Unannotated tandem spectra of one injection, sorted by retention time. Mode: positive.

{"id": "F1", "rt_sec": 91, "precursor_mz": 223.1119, "peakList": {"84.0888": 4,"103.0607": 10,"120.0868": 100,"121.0708": 9,"121.0905": 7,"131.0568": 5,"149.0648": 8,"166.0934": 6,"174.9880": 13,"184.9750": 9,"206.1205": 5}}

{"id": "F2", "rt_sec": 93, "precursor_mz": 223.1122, "peakList": {"103.0609": 15,"120.0866": 100,"121.0711": 10,"121.0886": 7,"131.0560": 7,"149.0668": 4,"166.0925": 5,"174.9887": 12}}

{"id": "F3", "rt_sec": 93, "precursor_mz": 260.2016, "peakList": {"84.0530": 7,"84.0885": 18,"86.1042": 24,"110.0760": 6,"120.0882": 5,"129.1090": 8,"130.0915": 8,"132.1097": 6,"150.0591": 5,"153.0628": 6,"174.9863": 5,"189.0484": 6,"191.0285": 5,"194.9111": 5,"195.0301": 6,"196.1759": 9,"198.9365": 5,"212.9233": 8,"216.9426": 14,"230.9346": 8,"233.0963": 6,"234.9567": 100,"235.9571": 9,"236.9518": 10,"244.9396": 5,"248.9449": 10,"252.9661": 34,"254.9602": 6}}

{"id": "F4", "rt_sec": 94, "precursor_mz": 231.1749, "peakList": {"69.0779": 10,"72.0900": 10,"74.0678": 4,"84.0908": 4,"86.1037": 100,"87.1061": 9,"110.0748": 6,"130.0713": 6,"130.0912": 4,"159.0973": 4,"174.9931": 5,"194.9118": 5,"194.9537": 4,"200.9535": 5,"216.9465": 6}}

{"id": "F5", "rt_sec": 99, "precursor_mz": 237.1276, "peakList": {"84.0873": 8,"103.0624": 4,"107.0553": 27,"110.0764": 4,"120.0877": 58,"160.0725": 4,"166.0905": 7,"167.9209": 4,"168.9302": 6,"169.9361": 10,"174.9897": 5,"183.9156": 12,"198.9351": 10,"199.9381": 5,"201.9290": 6,"203.9415": 10,"204.9506": 6,"216.9440": 19,"234.9551": 100}}

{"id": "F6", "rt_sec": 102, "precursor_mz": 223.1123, "peakList": {"84.0904": 6,"103.0602": 10,"107.0675": 8,"108.0745": 15,"120.0867": 100,"121.0918": 5,"146.0683": 7,"156.9812": 5,"166.0929": 6,"174.9892": 13,"184.9756": 5,"185.0883": 17,"186.0952": 18}}

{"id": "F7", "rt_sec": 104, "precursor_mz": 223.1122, "peakList": {"84.0889": 5,"103.0613": 10,"107.0652": 16,"108.0747": 31,"110.0773": 6,"120.0873": 100,"121.0899": 6,"146.0703": 10,"156.9800": 7,"158.9770": 5,"159.0847": 5,"170.0766": 7,"170.9703": 7,"174.9909": 20,"176.9818": 7,"184.9743": 8,"185.0869": 39,"186.0964": 46,"187.0929": 6,"221.0649": 16}}

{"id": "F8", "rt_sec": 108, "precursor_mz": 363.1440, "peakList": {"72.0910": 6,"84.0872": 7,"86.0415": 9,"86.1043": 16,"87.1056": 6,"128.0730": 6,"129.1082": 7,"140.0772": 8,"219.0839": 6,"232.1125": 10,"260.1057": 22,"261.1034": 7,"278.1182": 37,"304.0960": 100,"305.0951": 9,"310.9146": 6,"323.8800": 6,"338.9152": 6}}

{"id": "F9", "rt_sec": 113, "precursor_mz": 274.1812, "peakList": {"86.1054": 4,"129.1087": 7,"198.9395": 6,"216.9454": 17,"234.9562": 100,"235.9584": 6,"248.9456": 4,"252.9671": 29}}

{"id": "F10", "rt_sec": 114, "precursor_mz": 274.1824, "peakList": {"72.0891": 4,"86.1036": 5,"110.0778": 6,"129.1091": 10,"198.9339": 9,"216.9466": 17,"234.9556": 100,"235.9589": 5,"252.9655": 36}}

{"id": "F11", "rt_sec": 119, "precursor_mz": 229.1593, "peakList": {"70.0730": 22,"72.0888": 17,"84.0890": 5,"86.1038": 100,"98.0676": 5,"116.0766": 94,"118.9501": 6,"153.9578": 5,"174.9925": 8,"175.1262": 7,"191.9486": 9,"200.9545": 10}}

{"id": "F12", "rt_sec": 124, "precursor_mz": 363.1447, "peakList": {"72.0879": 4,"84.0890": 4,"86.0422": 21,"86.1041": 11,"110.0791": 5,"111.0599": 5,"113.0764": 6,"141.0718": 5,"144.0859": 4,"150.0609": 10,"159.0955": 4,"167.0895": 5,"167.1099": 5,"176.0739": 8,"231.0803": 6,"232.1123": 5,"260.1080": 39,"261.1106": 5,"276.1002": 9,"278.1194": 51,"304.0967": 100,"305.0992": 16,"306.1075": 5,"320.9022": 4,"323.8777": 5,"337.2113": 4,"338.9059": 7}}

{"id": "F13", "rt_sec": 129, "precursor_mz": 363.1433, "peakList": {"84.0519": 7,"86.0423": 20,"86.1033": 7,"101.0764": 5,"110.0785": 6,"120.0885": 9,"140.0754": 12,"148.0461": 8,"167.1110": 7,"184.1174": 6,"185.0957": 6,"197.1368": 6,"260.1074": 33,"262.1458": 6,"278.1158": 26,"279.1208": 6,"285.1093": 6,"304.0963": 100,"305.0992": 9,"319.2067": 7,"320.9033": 5,"336.9113": 5,"338.9072": 10,"346.1172": 7}}

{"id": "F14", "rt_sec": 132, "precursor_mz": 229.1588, "peakList": {"69.0766": 5,"70.0734": 23,"86.1038": 52,"116.0770": 100,"117.0803": 4,"174.9909": 6,"200.9527": 5}}

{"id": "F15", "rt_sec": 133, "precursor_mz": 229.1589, "peakList": {"70.0733": 26,"72.0896": 4,"86.1035": 77,"116.0765": 100,"200.9494": 6}}

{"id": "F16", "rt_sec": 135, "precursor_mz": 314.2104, "peakList": {"83.0692": 5,"84.0882": 17,"85.0554": 5,"95.0674": 8,"110.0773": 100,"111.0623": 5,"111.0789": 9,"112.0926": 7,"116.0763": 10,"120.0858": 10,"124.0913": 5,"129.1083": 13,"130.0924": 6,"136.0841": 6,"141.1304": 6,"156.0838": 33,"169.1399": 6,"192.9159": 6,"205.0622": 5,"239.0341": 6,"257.0385": 7,"260.9341": 5,"268.2080": 59,"269.2030": 8,"270.2220": 8,"276.9084": 5,"294.9207": 8,"314.2137": 72}}

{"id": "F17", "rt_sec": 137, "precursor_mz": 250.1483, "peakList": {"84.0889": 9,"122.0413": 7,"137.0655": 100,"138.0707": 7,"144.0873": 7,"158.1012": 5,"168.0843": 5,"198.9360": 5,"216.9453": 6,"234.9558": 37}}

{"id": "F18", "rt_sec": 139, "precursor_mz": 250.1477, "peakList": {"137.0651": 100,"138.0680": 7,"144.0859": 6,"158.1008": 7,"172.0817": 6,"179.0753": 4,"198.9352": 7,"216.9445": 6,"234.9563": 38}}

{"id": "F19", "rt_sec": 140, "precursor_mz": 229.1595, "peakList": {"70.0733": 28,"72.0887": 34,"84.0890": 5,"86.1038": 78,"116.0769": 100,"149.0659": 7}}

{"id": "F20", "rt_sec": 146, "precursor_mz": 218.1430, "peakList": {"107.0548": 18,"110.0803": 6,"115.0620": 9,"130.0699": 6,"131.0066": 4,"132.0840": 7,"137.1003": 5,"139.0232": 4,"142.0672": 5,"143.0775": 11,"144.0867": 100,"145.0885": 31,"146.0645": 5,"154.1279": 40,"167.0285": 7,"170.0660": 6,"172.1405": 13,"176.9370": 5,"202.0384": 4}}

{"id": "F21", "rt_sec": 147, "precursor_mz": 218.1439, "peakList": {"84.0524": 5,"84.0869": 5,"95.0941": 8,"98.9813": 5,"107.0563": 13,"109.1058": 4,"117.0729": 4,"130.0722": 11,"143.0782": 18,"144.0877": 100,"145.0890": 19,"154.1284": 41,"155.0680": 4,"170.0626": 5,"172.1400": 9,"173.1150": 5,"194.9452": 4}}

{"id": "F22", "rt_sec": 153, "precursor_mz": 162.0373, "peakList": {"89.0447": 37,"91.0610": 8,"104.0566": 6,"105.0554": 6,"106.0730": 9,"107.0542": 5,"115.0471": 5,"116.0552": 100,"117.0592": 9,"119.0222": 5,"133.0591": 14,"134.0661": 26,"137.0340": 4,"143.0415": 12,"144.0501": 80,"145.0533": 7,"146.0666": 16}}

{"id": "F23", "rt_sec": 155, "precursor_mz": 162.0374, "peakList": {"89.0460": 40,"106.0718": 5,"107.0555": 13,"116.0560": 100,"117.0622": 10,"133.0574": 11,"134.0659": 41,"144.0505": 74,"145.0531": 6,"146.0663": 4}}

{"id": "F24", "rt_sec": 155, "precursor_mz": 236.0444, "peakList": {"116.0562": 7,"134.0664": 10,"144.0501": 13,"146.0658": 6,"162.0608": 100,"163.0648": 9,"164.0746": 9,"192.0383": 6,"202.0210": 7,"208.0646": 5,"210.0480": 9,"218.0187": 4,"220.0332": 11,"228.0586": 7,"233.9884": 4}}

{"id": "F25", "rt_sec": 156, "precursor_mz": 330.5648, "peakList": {"144.0505": 4,"162.0606": 100,"163.0638": 9,"202.0226": 6,"208.0656": 18,"210.0487": 6,"220.0329": 9,"228.0588": 5,"236.0284": 4,"238.0433": 14,"246.0123": 6,"254.0380": 8,"256.0532": 14,"264.0226": 16,"282.0328": 44,"283.0367": 5,"300.0430": 10}}

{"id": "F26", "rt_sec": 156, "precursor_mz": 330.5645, "peakList": {"162.0605": 100,"163.0641": 10,"202.0228": 6,"208.0653": 15,"210.0485": 6,"220.0331": 9,"228.0581": 5,"236.0292": 4,"238.0433": 14,"246.0119": 6,"254.0377": 8,"256.0530": 14,"264.0224": 17,"282.0320": 42,"300.0423": 9}}

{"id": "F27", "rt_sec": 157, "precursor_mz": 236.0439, "peakList": {"116.0555": 6,"134.0664": 9,"144.0504": 15,"146.0654": 6,"162.0608": 100,"163.0639": 9,"164.0744": 6,"192.0380": 6,"202.0223": 7,"210.0483": 11,"218.0176": 6,"220.0328": 10,"228.0585": 9}}

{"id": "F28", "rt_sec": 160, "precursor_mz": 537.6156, "peakList": {"162.0604": 100,"163.0632": 11,"190.0547": 20,"208.0652": 92,"209.0681": 12,"236.0436": 7,"246.0119": 7,"264.0220": 20,"282.0323": 54,"283.0362": 8,"300.0420": 11,"453.0626": 74,"454.0664": 17,"471.0735": 33,"472.0758": 8}}

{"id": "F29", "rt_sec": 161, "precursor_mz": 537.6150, "peakList": {"162.0604": 100,"163.0634": 12,"190.0550": 23,"208.0651": 91,"209.0688": 12,"236.0439": 7,"246.0125": 6,"264.0219": 20,"282.0320": 59,"283.0360": 7,"300.0428": 12,"453.0630": 72,"454.0661": 17,"471.0729": 33,"472.0759": 8}}

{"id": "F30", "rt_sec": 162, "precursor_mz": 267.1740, "peakList": {"72.0887": 7,"103.0603": 6,"120.0870": 55,"137.0654": 100,"138.0685": 6,"162.0604": 18,"179.0759": 7,"224.0544": 12,"226.0499": 6,"250.1484": 13}}

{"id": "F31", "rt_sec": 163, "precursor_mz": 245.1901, "peakList": {"85.0354": 5,"86.1038": 28,"116.0556": 7,"134.0658": 9,"144.0502": 13,"162.0604": 100,"163.0636": 7,"174.0281": 4,"192.0379": 10,"202.0229": 7,"208.0332": 4,"210.0486": 15,"218.0164": 5,"220.0326": 15,"228.0585": 12,"236.0275": 10,"238.0431": 23}}

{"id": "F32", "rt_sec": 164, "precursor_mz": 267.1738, "peakList": {"72.0883": 10,"103.0604": 8,"120.0870": 53,"121.0907": 5,"136.0819": 5,"137.0655": 100,"138.0705": 10,"162.0604": 28,"179.0752": 7,"188.0393": 5,"206.0442": 5,"224.0536": 14,"226.0487": 9,"238.0438": 6,"250.1484": 16,"254.0366": 6,"256.0544": 6,"264.0227": 4}}

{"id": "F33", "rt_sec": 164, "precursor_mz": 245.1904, "peakList": {"69.0784": 7,"84.0885": 5,"85.0355": 7,"86.1034": 81,"116.0555": 8,"134.0660": 12,"144.0507": 15,"146.0656": 5,"162.0603": 100,"163.0634": 6,"190.0228": 4,"192.0386": 11,"202.0234": 9,"208.0328": 7,"210.0490": 15,"218.0162": 4,"220.0324": 13,"228.0588": 15,"236.0281": 11,"238.0432": 26}}

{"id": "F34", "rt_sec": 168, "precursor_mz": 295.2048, "peakList": {"84.0878": 9,"86.1050": 4,"102.0974": 5,"107.0555": 49,"110.0774": 6,"119.0569": 4,"120.0506": 4,"120.0875": 21,"129.1085": 5,"130.1282": 4,"136.0810": 24,"149.0659": 7,"150.0831": 100,"151.0851": 5,"161.1149": 7,"162.0605": 10,"206.1225": 67,"207.1245": 6,"208.0614": 7,"237.1279": 4,"252.0492": 7,"278.1786": 43,"279.1824": 7,"295.2043": 5}}

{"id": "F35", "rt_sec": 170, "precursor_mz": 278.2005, "peakList": {"70.0733": 25,"72.0893": 7,"84.0881": 25,"86.1042": 24,"110.0774": 11,"120.0865": 16,"129.1069": 11,"130.0923": 28,"136.0810": 8,"137.0660": 7,"146.0659": 14,"147.1185": 23,"159.0960": 12,"162.0609": 15,"169.1386": 26,"169.9367": 8,"185.1705": 17,"197.1319": 7,"206.1236": 7,"213.9274": 7,"216.9449": 9,"224.0558": 7,"234.9560": 100,"235.9561": 15,"236.9523": 8,"238.0453": 7,"246.1844": 9,"252.9671": 23}}

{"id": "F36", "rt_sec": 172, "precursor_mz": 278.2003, "peakList": {"70.0727": 32,"72.0884": 9,"84.0884": 33,"86.1037": 49,"87.1073": 9,"110.0772": 18,"120.0867": 16,"129.1081": 38,"130.0728": 8,"130.0927": 28,"136.0807": 11,"140.0073": 9,"146.0674": 9,"147.1174": 17,"162.0612": 18,"167.0915": 7,"169.1383": 26,"170.0658": 8,"178.0373": 10,"185.1702": 12,"197.1321": 13,"198.9350": 12,"216.9451": 14,"228.0615": 7,"234.9558": 100,"235.9559": 13,"236.9559": 16,"252.9678": 34}}

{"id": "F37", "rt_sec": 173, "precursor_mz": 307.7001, "peakList": {"70.0731": 100,"72.0893": 16,"84.0888": 19,"86.1037": 39,"100.0283": 15,"110.0774": 30,"112.0931": 71,"120.0869": 23,"129.1067": 25,"130.0709": 14,"130.0927": 16,"136.0831": 12,"137.0657": 24,"146.0312": 21,"146.0661": 18,"147.1199": 15,"162.0613": 27,"170.1011": 18,"175.1251": 40,"187.1487": 15,"203.0389": 17,"220.1859": 15,"221.0482": 13,"221.1689": 14,"244.1687": 15,"262.1958": 12,"264.2119": 21,"272.1762": 15}}

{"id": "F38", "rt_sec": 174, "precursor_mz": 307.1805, "peakList": {"70.0732": 100,"72.0891": 7,"84.0881": 20,"85.0361": 6,"86.1042": 29,"107.0563": 7,"110.0779": 23,"112.0931": 88,"116.0763": 9,"120.0877": 13,"129.1092": 11,"130.0703": 6,"130.0921": 14,"137.0652": 39,"146.0329": 10,"146.0664": 8,"147.1198": 15,"162.0625": 10,"175.1257": 13,"187.1493": 7,"203.0386": 15,"205.1757": 7,"221.0501": 12,"221.1697": 7,"264.2105": 10,"272.1749": 11,"305.1584": 8,"307.1809": 20}}

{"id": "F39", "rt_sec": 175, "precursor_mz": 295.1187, "peakList": {"70.0732": 4,"84.0521": 6,"84.0886": 9,"86.1022": 6,"107.0558": 6,"110.0777": 7,"116.0766": 5,"119.0416": 8,"120.0867": 9,"129.1084": 14,"136.0676": 100,"137.0675": 7,"150.0825": 11,"162.0467": 37,"183.1190": 4}}

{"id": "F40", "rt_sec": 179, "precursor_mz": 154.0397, "peakList": {"117.0633": 6,"118.0705": 5,"128.0553": 92,"129.0537": 19,"130.0718": 7,"145.0576": 8,"146.0656": 100,"147.0678": 8}}

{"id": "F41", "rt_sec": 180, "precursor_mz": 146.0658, "peakList": {"91.0611": 12,"101.0453": 4,"105.0511": 5,"117.0635": 6,"118.0715": 5,"128.0556": 100,"129.0524": 31,"130.0465": 4,"146.0660": 51}}

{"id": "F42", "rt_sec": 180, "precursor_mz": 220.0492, "peakList": {"120.0861": 7,"128.0552": 24,"130.0710": 12,"132.0505": 5,"146.0655": 100,"147.0691": 10,"148.0818": 7,"184.0109": 6,"202.0229": 21}}

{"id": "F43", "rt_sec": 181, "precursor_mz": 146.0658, "peakList": {"91.0606": 13,"95.0568": 5,"101.0445": 5,"105.0513": 9,"117.0632": 9,"118.0703": 5,"128.0556": 100,"129.0527": 30,"130.0488": 5,"146.0661": 46}}

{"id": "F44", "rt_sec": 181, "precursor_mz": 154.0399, "peakList": {"91.0598": 6,"116.0556": 4,"117.0625": 8,"128.0555": 95,"129.0576": 23,"130.0716": 8,"132.0512": 7,"145.0586": 4,"146.0661": 100}}

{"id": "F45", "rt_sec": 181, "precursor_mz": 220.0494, "peakList": {"107.0566": 5,"118.0711": 7,"128.0555": 29,"129.0595": 5,"130.0711": 14,"132.0493": 7,"146.0661": 100,"147.0695": 8,"158.0661": 4,"162.0622": 11,"184.0112": 6,"192.0375": 5,"192.0705": 5,"202.0230": 22,"210.0476": 6}}

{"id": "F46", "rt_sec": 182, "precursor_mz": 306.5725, "peakList": {"128.0561": 7,"146.0661": 100,"147.0690": 9,"159.0972": 5,"184.0130": 4,"188.0753": 12,"192.0699": 11,"202.0236": 9,"204.0387": 5,"220.0331": 18,"222.0478": 10,"230.0183": 5,"238.0435": 25,"240.0584": 12,"248.0272": 15,"266.0379": 40,"284.0482": 9}}

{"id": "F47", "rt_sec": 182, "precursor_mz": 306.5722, "peakList": {"128.0556": 7,"146.0656": 100,"147.0696": 10,"159.0967": 6,"186.0271": 5,"188.0760": 10,"192.0712": 8,"202.0217": 9,"204.0380": 6,"220.0334": 17,"222.0480": 11,"230.0161": 5,"238.0429": 24,"240.0577": 15,"248.0273": 16,"266.0378": 39,"284.0474": 7}}

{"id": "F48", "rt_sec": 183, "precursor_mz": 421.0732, "peakList": {"84.0888": 4,"86.1043": 9,"110.0788": 4,"120.0868": 5,"129.1087": 6,"130.0894": 5,"136.0811": 7,"146.0647": 22,"147.0688": 4,"147.1205": 6,"162.0603": 6,"186.0285": 5,"192.0705": 11,"202.0217": 5,"204.0377": 5,"214.0530": 16,"220.0339": 7,"222.0487": 12,"230.0184": 11,"230.0460": 17,"238.0426": 19,"240.0585": 15,"248.0279": 43,"249.0309": 4,"266.0378": 100,"267.0398": 11,"284.0478": 17,"421.0711": 6}}

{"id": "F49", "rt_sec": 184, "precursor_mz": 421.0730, "peakList": {"84.0880": 6,"86.1040": 16,"110.0770": 12,"120.0864": 10,"129.1079": 16,"130.0923": 8,"136.0823": 18,"143.1247": 9,"146.0659": 23,"147.1189": 8,"159.0960": 6,"192.0697": 8,"201.1271": 6,"204.0390": 6,"214.0524": 21,"220.0329": 9,"222.0474": 12,"230.0172": 14,"230.0470": 24,"238.0410": 15,"240.0598": 20,"247.0597": 7,"248.0273": 40,"266.0379": 100,"267.0414": 17,"284.0475": 17,"339.2339": 6,"421.0707": 6}}

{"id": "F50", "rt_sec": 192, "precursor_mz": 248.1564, "peakList": {"84.0882": 17,"91.0613": 12,"103.0609": 7,"104.0676": 5,"107.0552": 16,"112.1181": 20,"113.0769": 13,"119.0556": 9,"120.0626": 9,"129.1447": 5,"131.0552": 9,"133.1080": 4,"155.1237": 60,"156.1267": 5,"163.0446": 5,"178.0839": 4,"179.0900": 6,"182.0778": 8,"197.1030": 5,"207.0855": 6,"210.0721": 15,"211.0778": 6,"225.0956": 100,"226.0997": 15}}

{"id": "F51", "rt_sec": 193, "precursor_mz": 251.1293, "peakList": {"84.0884": 35,"103.0609": 12,"107.0557": 64,"110.0769": 23,"112.1177": 32,"113.0771": 16,"119.0572": 14,"120.0620": 13,"120.0866": 13,"121.0687": 11,"129.1458": 9,"131.0564": 19,"132.0592": 10,"155.1242": 68,"156.1245": 26,"182.0779": 16,"205.0215": 21,"207.1184": 11,"209.0427": 16,"210.0735": 26,"211.0758": 23,"223.0332": 39,"225.0951": 86,"226.0987": 100,"227.1035": 13,"234.9540": 11,"241.0406": 35,"243.0924": 12}}

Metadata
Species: Mus musculus
MS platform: impact
Study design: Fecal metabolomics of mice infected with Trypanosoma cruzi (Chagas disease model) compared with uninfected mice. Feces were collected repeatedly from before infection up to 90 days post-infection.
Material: feces
Health: Chagas disease (infected)
Time: day 24 post-infection
Method: LC-MS C18 positive ESI, maXis Impact
Latitude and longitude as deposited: 32.84 N, 117.26 W
Infection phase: post
Treatment: Trypanosoma cruzi infection (CL+Luc)
Extract: 50% methanol
